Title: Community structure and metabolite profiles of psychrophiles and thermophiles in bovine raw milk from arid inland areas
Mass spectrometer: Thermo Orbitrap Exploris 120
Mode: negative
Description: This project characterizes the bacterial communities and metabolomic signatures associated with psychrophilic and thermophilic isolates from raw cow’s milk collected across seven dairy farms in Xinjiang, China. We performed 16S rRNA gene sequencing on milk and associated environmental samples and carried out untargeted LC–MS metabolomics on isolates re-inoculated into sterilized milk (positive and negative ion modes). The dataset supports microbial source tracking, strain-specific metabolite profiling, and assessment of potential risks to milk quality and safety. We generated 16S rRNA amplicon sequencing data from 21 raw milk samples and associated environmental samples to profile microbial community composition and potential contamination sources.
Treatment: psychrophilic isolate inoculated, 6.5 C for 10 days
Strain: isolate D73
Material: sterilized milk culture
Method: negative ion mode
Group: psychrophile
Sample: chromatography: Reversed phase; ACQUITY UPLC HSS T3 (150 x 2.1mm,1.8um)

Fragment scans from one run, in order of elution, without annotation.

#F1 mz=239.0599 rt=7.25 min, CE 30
[(91.0223,7) | (223.0286,100) | (224.0291,40) | (225.0262,6)]

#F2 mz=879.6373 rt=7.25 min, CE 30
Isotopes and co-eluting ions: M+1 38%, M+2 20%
[(99.9259,8) | (108.8562,5) | (111.9344,4) | (116.9288,87) | (117.9288,19) | (118.9276,6) | (192.9236,4) | (235.8661,4) | (355.3228,12) | (392.2347,5) | (640.5222,4) | (747.4559,100) | (748.4562,25) | (879.6275,17)]

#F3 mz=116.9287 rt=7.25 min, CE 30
[(99.9259,2) | (116.9288,100)]

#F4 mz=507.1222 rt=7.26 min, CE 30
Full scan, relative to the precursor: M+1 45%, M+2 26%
[(116.9290,100) | (165.8214,31) | (255.2357,43) | (324.9493,30) | (463.0975,31)]

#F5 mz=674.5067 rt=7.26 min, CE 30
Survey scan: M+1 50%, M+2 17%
[(74.9466,5) | (75.0580,1) | (78.9592,2) | (96.9604,3) | (110.9855,3) | (116.9287,1) | (152.9960,4) | (241.2177,1) | (255.2335,6) | (256.2364,2) | (281.2489,3) | (282.2518,2) | (283.2655,1) | (674.5043,100)]

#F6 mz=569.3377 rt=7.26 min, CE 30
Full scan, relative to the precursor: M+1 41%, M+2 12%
[(255.2336,2) | (391.2347,60) | (392.2370,100) | (393.2347,78) | (394.2346,7) | (506.3245,4) | (507.3213,3) | (524.3345,3) | (525.3350,6)]

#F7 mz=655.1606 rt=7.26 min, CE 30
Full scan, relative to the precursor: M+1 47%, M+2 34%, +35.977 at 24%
[(91.0224,22) | (116.9291,15) | (127.9120,6) | (152.8670,6) | (165.0418,18) | (223.0296,6) | (255.2329,8) | (267.2338,7) | (309.3169,14) | (354.3412,9) | (355.3227,25) | (388.9684,71) | (389.9673,83) | (390.9659,100) | (391.9677,8) | (398.3666,24) | (410.3651,16) | (503.0513,14) | (504.0568,33) | (505.0526,36) | (608.5628,11)]

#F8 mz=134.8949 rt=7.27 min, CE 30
[(134.8661,4) | (134.8949,100) | (134.9161,1) | (134.9215,1) | (134.9398,1)]

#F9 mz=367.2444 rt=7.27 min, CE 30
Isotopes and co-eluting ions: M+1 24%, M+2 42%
[(121.0318,87) | (210.0480,99) | (296.9305,100)]

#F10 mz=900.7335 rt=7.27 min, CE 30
[(96.9603,4) | (100.0841,4) | (114.9339,1) | (116.9287,6) | (255.2327,1) | (529.2995,1) | (529.3935,8) | (530.4019,1) | (748.4502,1) | (749.4550,1) | (750.4573,3) | (751.4539,1) | (768.4628,1) | (840.7098,2) | (900.7369,100)]

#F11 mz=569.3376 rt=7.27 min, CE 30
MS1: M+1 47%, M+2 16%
[(391.1693,2) | (391.2345,58) | (392.2369,100) | (393.2346,85) | (394.2360,6) | (507.3257,3) | (525.3338,7)]

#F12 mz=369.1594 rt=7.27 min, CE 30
[(59.0141,3) | (83.0502,14) | (118.9926,7) | (168.9895,40) | (218.9859,4) | (266.7063,3) | (323.1547,5) | (323.2841,5) | (323.3327,100) | (324.3360,5) | (351.2892,5)]

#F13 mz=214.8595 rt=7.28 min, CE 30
[(114.9344,21) | (116.9286,23) | (126.1264,4) | (134.0070,9) | (197.8568,94) | (199.7804,4) | (214.8597,100)]

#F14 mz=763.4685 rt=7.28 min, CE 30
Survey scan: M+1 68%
[(96.9703,3) | (99.9262,2) | (114.9348,3) | (116.9287,100) | (117.9292,5) | (229.1237,3) | (255.2337,6) | (269.2483,4) | (270.2535,2) | (281.2484,2) | (283.2654,2) | (554.5146,7) | (555.5200,3) | (583.2936,3) | (584.3033,4) | (585.2995,8) | (627.5223,36) | (628.5284,6) | (630.5269,4) | (701.5426,3) | (717.5676,4)]

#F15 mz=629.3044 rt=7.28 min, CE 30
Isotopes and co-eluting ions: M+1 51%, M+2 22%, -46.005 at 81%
[(297.2452,2) | (461.0982,43) | (462.0990,9) | (575.1883,4) | (583.2986,100) | (584.3015,19)]

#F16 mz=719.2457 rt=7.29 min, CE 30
[(114.9346,2) | (116.9287,100) | (117.9290,5) | (152.9963,7) | (171.0072,3) | (227.2020,6) | (239.2013,3) | (241.2172,9) | (253.2177,56) | (254.2212,6) | (255.2331,31) | (256.2375,2) | (267.2339,8) | (281.2490,5) | (483.2736,2) | (541.2483,2) | (583.2935,2) | (628.5244,4) | (673.5621,5) | (682.6406,2)]

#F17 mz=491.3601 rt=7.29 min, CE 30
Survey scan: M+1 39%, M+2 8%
[(433.2639,100) | (434.2659,12)]

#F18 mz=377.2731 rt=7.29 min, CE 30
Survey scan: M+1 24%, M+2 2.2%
[(74.2281,91) | (101.0121,87) | (160.6078,100)]

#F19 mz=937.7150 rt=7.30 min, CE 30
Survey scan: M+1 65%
[(99.9260,7) | (100.9339,10) | (116.9288,100) | (117.9294,5) | (241.2173,7) | (255.2347,5) | (269.2493,5) | (279.2332,21) | (280.2377,5) | (281.2481,5) | (283.2640,4) | (526.1866,15) | (540.2013,10) | (541.2095,23) | (542.2147,5) | (583.2979,5) | (612.2259,6) | (613.2272,4) | (627.2562,8) | (749.4507,6) | (767.4686,4) | (891.6143,4)]

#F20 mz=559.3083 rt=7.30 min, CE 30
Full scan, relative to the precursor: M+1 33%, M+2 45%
[(227.2020,100) | (228.2053,3) | (391.2333,5)]

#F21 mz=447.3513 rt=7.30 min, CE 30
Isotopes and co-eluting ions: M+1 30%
[(96.9602,4) | (129.0292,1) | (225.0082,1) | (269.0343,14) | (270.0341,2) | (447.3523,100)]

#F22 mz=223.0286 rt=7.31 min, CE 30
[(222.9534,1) | (222.9709,1) | (222.9828,1) | (223.0286,100) | (223.0743,1) | (223.0861,1)]

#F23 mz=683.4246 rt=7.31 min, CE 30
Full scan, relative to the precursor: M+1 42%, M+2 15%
[(116.9285,3) | (255.2337,2) | (267.2322,3) | (337.3469,3) | (382.3685,3) | (383.3542,7) | (426.3959,6) | (438.3963,4) | (505.3214,100) | (506.3233,13) | (637.4164,3)]

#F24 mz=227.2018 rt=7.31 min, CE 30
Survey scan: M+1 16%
[(227.2020,100)]

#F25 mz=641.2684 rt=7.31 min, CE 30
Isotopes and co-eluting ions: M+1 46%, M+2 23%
[(99.9259,3) | (116.9287,100) | (117.9289,3) | (463.2742,27) | (464.2755,3) | (470.2155,3) | (471.2122,3) | (505.3213,22) | (506.3231,3) | (507.3201,2) | (508.3207,3)]

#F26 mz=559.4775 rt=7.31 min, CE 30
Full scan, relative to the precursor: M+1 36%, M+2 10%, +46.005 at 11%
[(227.2019,100) | (228.2057,5) | (391.2334,2)]

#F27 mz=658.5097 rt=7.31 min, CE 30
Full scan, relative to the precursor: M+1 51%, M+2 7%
[(96.9604,7) | (116.9289,2) | (317.2160,2) | (390.2713,1) | (598.4528,2) | (658.5091,100)]

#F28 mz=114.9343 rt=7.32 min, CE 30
[(97.9314,2) | (114.9343,100)]

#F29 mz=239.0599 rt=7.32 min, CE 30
[(91.0222,6) | (223.0285,100) | (224.0289,6)]

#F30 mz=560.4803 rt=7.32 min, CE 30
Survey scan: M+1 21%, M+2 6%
[(227.2020,100) | (228.2055,30) | (241.2182,4) | (333.2113,2) | (383.1216,10)]

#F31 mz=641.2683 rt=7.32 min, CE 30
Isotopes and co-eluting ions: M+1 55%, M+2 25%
[(116.9287,47) | (117.9290,12) | (118.9272,5) | (311.2972,4) | (463.2753,4) | (464.2753,13) | (465.2746,6) | (505.3247,4) | (506.3261,7) | (507.3214,7) | (511.0890,2) | (511.1685,100) | (512.1711,15) | (625.2547,8) | (626.2604,2)]

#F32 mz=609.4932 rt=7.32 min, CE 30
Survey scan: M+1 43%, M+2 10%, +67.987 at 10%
[(116.9288,2) | (277.2177,100) | (278.2206,8)]

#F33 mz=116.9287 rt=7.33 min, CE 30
[(99.9259,2) | (116.9288,100)]

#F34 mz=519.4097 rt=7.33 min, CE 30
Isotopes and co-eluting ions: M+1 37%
[(96.9603,2) | (341.0739,2) | (383.1204,1) | (423.4235,1) | (519.4096,100)]

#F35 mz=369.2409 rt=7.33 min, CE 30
[(83.0507,12) | (98.9970,10) | (168.9890,47) | (323.3333,100)]

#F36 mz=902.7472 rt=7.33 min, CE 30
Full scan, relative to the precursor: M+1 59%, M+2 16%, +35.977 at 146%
[(96.9603,3) | (99.9262,2) | (114.9340,3) | (116.9288,29) | (117.9289,2) | (255.2331,1) | (529.3953,2) | (530.4000,2) | (531.4066,3) | (840.7068,2) | (841.7166,2) | (902.7465,100)]

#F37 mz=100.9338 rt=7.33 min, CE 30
[(73.0297,1) | (100.9338,100)]

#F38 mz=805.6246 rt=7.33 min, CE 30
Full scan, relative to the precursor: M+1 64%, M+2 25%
[(116.9286,4) | (255.2334,6) | (281.2493,11) | (282.2524,5) | (503.0552,2) | (627.5221,100) | (628.5251,17) | (759.6176,4)]

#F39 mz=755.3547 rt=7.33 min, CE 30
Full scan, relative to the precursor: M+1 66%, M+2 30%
[(116.9287,90) | (117.9288,5) | (152.9960,52) | (248.1359,3) | (255.2356,4) | (271.8487,4) | (277.2188,4) | (279.2334,49) | (280.2388,4) | (281.2497,6) | (309.2831,9) | (337.3114,6) | (339.3267,100) | (340.3313,14) | (393.2370,5) | (423.4212,34) | (475.3202,9) | (493.3325,5) | (583.2955,5) | (584.3015,15) | (585.3020,14) | (586.2980,9)]

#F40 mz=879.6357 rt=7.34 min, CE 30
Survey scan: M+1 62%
[(99.9260,5) | (116.9287,100) | (117.9286,23) | (118.9268,5) | (277.2189,5) | (355.3225,16) | (391.2337,9) | (469.2128,23) | (490.8728,4) | (583.2994,13) | (592.4207,4) | (747.4576,97) | (748.4532,25) | (861.5333,4)]

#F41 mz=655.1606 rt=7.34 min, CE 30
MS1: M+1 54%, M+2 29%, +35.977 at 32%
[(91.0222,11) | (116.9290,15) | (165.0417,9) | (255.2343,13) | (267.2321,14) | (309.3170,19) | (354.3411,15) | (355.3218,33) | (381.2836,7) | (388.9672,68) | (389.9682,91) | (390.9663,100) | (391.9661,9) | (398.3609,25) | (410.3663,15) | (503.0580,16) | (504.0554,31) | (505.0527,28) | (511.1656,12) | (523.2412,11) | (636.5838,7) | (639.3130,7)]

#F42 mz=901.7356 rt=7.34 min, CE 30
[(96.9604,8) | (99.9260,1) | (100.0841,3) | (114.9342,3) | (116.9288,18) | (255.2336,1) | (495.0823,1) | (511.1637,1) | (529.3936,11) | (530.3969,5) | (531.4071,2) | (535.1005,1) | (615.1074,1) | (627.5097,1) | (645.5349,1) | (751.4586,1) | (765.4678,1) | (840.7135,7) | (841.7106,1) | (842.5308,1) | (858.7153,1) | (901.7383,100)]

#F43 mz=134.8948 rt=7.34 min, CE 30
[(134.8662,4) | (134.8949,100) | (134.9161,1) | (134.9218,1) | (134.9397,1)]

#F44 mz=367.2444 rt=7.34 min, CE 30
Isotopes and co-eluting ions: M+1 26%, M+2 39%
[(50.8213,87) | (54.7530,89) | (69.8088,93) | (74.3109,89) | (122.6778,81) | (132.4891,99) | (172.0182,100)]

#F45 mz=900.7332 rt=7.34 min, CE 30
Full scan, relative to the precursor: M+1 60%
[(96.9604,4) | (100.0841,4) | (114.9344,1) | (116.9287,4) | (255.2335,1) | (269.2485,1) | (529.3937,9) | (530.3990,1) | (748.4592,1) | (749.4574,1) | (750.4591,2) | (768.4631,1) | (840.7130,1) | (900.7361,100)]

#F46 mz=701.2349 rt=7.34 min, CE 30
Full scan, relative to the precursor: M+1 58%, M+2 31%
[(78.9591,8) | (116.9287,100) | (117.9291,5) | (152.9962,22) | (253.2181,8) | (255.2334,21) | (267.2341,8) | (269.2430,3) | (279.2332,5) | (280.2376,3) | (281.2487,72) | (282.2531,16) | (283.2647,30) | (284.2678,7) | (355.3208,8) | (398.3683,6) | (410.3704,4) | (452.3833,3) | (654.6088,23) | (655.3382,23) | (655.6069,11) | (656.3412,4)]

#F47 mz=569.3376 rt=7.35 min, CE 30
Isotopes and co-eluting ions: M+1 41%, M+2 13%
[(391.2343,100) | (392.2368,11) | (505.3215,3) | (523.3316,5)]

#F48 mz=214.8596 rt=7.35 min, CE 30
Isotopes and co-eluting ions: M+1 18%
[(65.0656,3) | (114.9339,16) | (116.9286,22) | (134.0069,8) | (197.8568,97) | (214.8594,100)]

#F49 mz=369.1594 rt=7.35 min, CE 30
[(168.9892,46) | (246.2568,14) | (323.3338,100)]

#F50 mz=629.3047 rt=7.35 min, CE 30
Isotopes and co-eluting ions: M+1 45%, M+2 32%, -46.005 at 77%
[(461.0986,45) | (462.0997,9) | (575.1883,3) | (583.2986,100) | (583.4189,2) | (584.2993,21)]

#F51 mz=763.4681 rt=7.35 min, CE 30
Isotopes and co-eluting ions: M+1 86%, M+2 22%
[(99.9260,3) | (116.9287,100) | (117.9291,4) | (255.2334,5) | (269.2480,6) | (554.5166,4) | (555.5206,2) | (584.3015,3) | (585.2986,9) | (627.5220,29) | (628.5219,6) | (629.5296,3) | (630.5239,3) | (701.5420,3) | (717.5690,3)]

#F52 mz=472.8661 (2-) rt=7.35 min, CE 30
[(100.0410,5) | (129.7644,4) | (260.1848,4) | (267.2704,9) | (322.3125,9) | (328.3254,5) | (338.3072,5) | (341.0736,52) | (370.3333,37) | (371.3378,6) | (383.1186,19) | (457.6434,4) | (529.3936,100) | (530.3967,26) | (531.4121,14) | (655.2917,4) | (839.7620,4) | (900.7322,38) | (901.7368,22) | (902.7527,9)]

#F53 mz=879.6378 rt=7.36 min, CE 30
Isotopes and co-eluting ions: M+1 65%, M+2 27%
[(99.9264,6) | (104.1202,4) | (109.9858,3) | (116.9288,93) | (117.9291,24) | (118.9270,8) | (200.8597,4) | (277.2182,6) | (284.0911,3) | (355.3230,11) | (392.2388,7) | (393.2379,5) | (469.2139,6) | (747.4558,100) | (748.4559,21) | (879.6249,16)]

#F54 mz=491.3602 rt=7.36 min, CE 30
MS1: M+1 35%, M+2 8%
[(331.2677,2) | (433.2636,100) | (434.2657,13) | (445.3533,2)]

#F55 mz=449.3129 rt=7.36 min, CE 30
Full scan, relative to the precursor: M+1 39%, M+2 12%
[(59.0141,38) | (84.0458,100) | (96.9604,65) | (267.2701,36) | (271.0321,57) | (300.2696,31) | (344.2346,31) | (353.3450,67) | (391.2162,43)]

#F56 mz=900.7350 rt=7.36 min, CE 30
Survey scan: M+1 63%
[(96.9602,4) | (100.0841,4) | (114.9342,1) | (116.9286,4) | (529.3941,10) | (530.3947,1) | (748.4561,1) | (749.4510,1) | (750.4567,2) | (840.7107,1) | (900.7355,100)]

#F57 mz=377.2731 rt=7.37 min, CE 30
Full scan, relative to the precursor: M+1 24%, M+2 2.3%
[(83.0982,81) | (85.8825,86) | (99.0093,98) | (132.8779,100) | (134.9214,86) | (312.7975,100)]

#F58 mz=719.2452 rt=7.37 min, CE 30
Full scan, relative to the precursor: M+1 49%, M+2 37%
[(116.9287,100) | (117.9290,5) | (152.9965,5) | (227.2025,5) | (241.2182,7) | (253.2175,42) | (254.2214,3) | (255.2331,23) | (267.2342,5) | (281.2494,4) | (541.2503,2) | (583.2990,2) | (628.5308,6) | (629.5300,2) | (655.5542,2) | (673.5608,5) | (682.6339,4)]

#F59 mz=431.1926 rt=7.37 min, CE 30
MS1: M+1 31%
[(76.8908,2) | (100.9333,3) | (162.9164,10) | (177.9035,5) | (178.9119,24) | (179.9180,2) | (295.0919,3) | (413.1837,18) | (431.1936,100)]

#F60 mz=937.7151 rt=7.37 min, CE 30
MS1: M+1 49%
[(99.9260,7) | (100.9339,8) | (116.9288,100) | (117.9290,5) | (241.2169,6) | (255.2341,8) | (269.2493,4) | (277.2185,5) | (279.2332,20) | (280.2370,4) | (281.2492,4) | (283.2651,4) | (299.2607,4) | (526.1873,14) | (540.2021,6) | (541.2092,18) | (583.2931,5) | (612.2253,6) | (613.2328,5) | (626.2605,4) | (627.2516,8) | (749.4573,7)]

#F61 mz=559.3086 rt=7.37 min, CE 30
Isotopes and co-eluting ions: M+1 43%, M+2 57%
[(60.0317,5) | (96.9605,8) | (227.2021,100) | (294.2491,5) | (296.0247,4) | (391.2335,27)]

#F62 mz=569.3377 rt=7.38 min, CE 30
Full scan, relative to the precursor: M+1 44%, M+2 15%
[(391.2345,59) | (392.2371,100) | (393.2345,82) | (394.2355,7) | (506.3238,3) | (507.3236,4) | (524.3354,4) | (525.3313,7)]

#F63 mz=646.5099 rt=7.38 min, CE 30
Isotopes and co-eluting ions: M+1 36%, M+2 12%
[(78.9595,1) | (96.9603,4) | (116.9286,1) | (152.9958,3) | (162.9588,1) | (255.2335,8) | (378.2671,1) | (391.2307,1) | (392.2373,1) | (469.2128,5) | (513.1688,1) | (514.1693,2) | (583.3008,3) | (621.0266,1) | (627.5224,14) | (628.5240,13) | (629.5250,2) | (646.5106,100)]
